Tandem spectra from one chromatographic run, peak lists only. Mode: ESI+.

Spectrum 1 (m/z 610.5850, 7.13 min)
strong (>30%): 610.5862 575.4991
medium (5-30%): 59.0633 593.5048 338.2803
weak (<5%): 534.5271 339.2813 312.2606 552.5383 264.2706 313.2600 237.2194 337.2791 312.2681 311.2524 313.2830

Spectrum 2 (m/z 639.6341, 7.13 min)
strong (>30%): 639.6377 88.1131
medium (5-30%): 622.3151 534.5256 552.5391
weak (<5%): 264.2697 566.2469 510.2761 311.2979

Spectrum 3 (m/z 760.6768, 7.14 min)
strong (>30%): 184.0732
medium (5-30%): 185.0765 742.6297
weak (<5%): 125.0004 758.2104

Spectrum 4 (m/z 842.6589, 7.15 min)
strong (>30%): 842.6569 786.6013
medium (5-30%): 184.0731
weak (<5%): 784.5816 783.5417

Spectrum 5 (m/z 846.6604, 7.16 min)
strong (>30%): 788.6151
medium (5-30%): 184.0737

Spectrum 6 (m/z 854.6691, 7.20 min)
strong (>30%): 796.6238 854.6700
medium (5-30%): 184.0734 753.5595
weak (<5%): 794.6088 794.4985 361.2796

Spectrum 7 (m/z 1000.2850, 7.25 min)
strong (>30%): 1000.2822
medium (5-30%): 965.2422 790.5049 355.0720 371.0991 357.0699 372.1007 445.1223 356.0747 431.0891 430.0920 373.1053
weak (<5%): 373.0925 505.1081 281.0518 605.3292 447.1131 446.1296

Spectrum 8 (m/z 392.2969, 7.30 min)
strong (>30%): 149.0236 150.0267
medium (5-30%): 167.0338 280.1635 168.0367
weak (<5%): 71.0881 121.0287 113.1343 279.1555 57.0727

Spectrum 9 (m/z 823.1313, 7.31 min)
strong (>30%): 184.0740
medium (5-30%): 814.6176 807.6290 823.1333 812.6658 811.6744 185.0768 809.6208 808.6412
weak (<5%): 775.5953 774.5804 639.5720 811.6046 812.6314 808.5795 774.5645 763.5889 809.6547

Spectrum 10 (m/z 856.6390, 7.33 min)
strong (>30%): 856.6365 798.6326
medium (5-30%): 184.0739
weak (<5%): 219.1726 796.6485 797.5271

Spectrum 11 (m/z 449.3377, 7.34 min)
strong (>30%): 449.3419 59.0639 419.3019

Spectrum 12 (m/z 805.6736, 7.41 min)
strong (>30%): 805.6729
medium (5-30%): 184.0737
weak (<5%): 747.6073 746.6019 795.6434 774.6542 622.6064 773.6552 796.6365 664.5689 414.2658 749.5385 776.1033 185.0788 746.4736 388.2990 778.5377

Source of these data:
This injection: method: reversed-phase LC-MS, positive mode, QTOF; run type: pooled QC
Dataset: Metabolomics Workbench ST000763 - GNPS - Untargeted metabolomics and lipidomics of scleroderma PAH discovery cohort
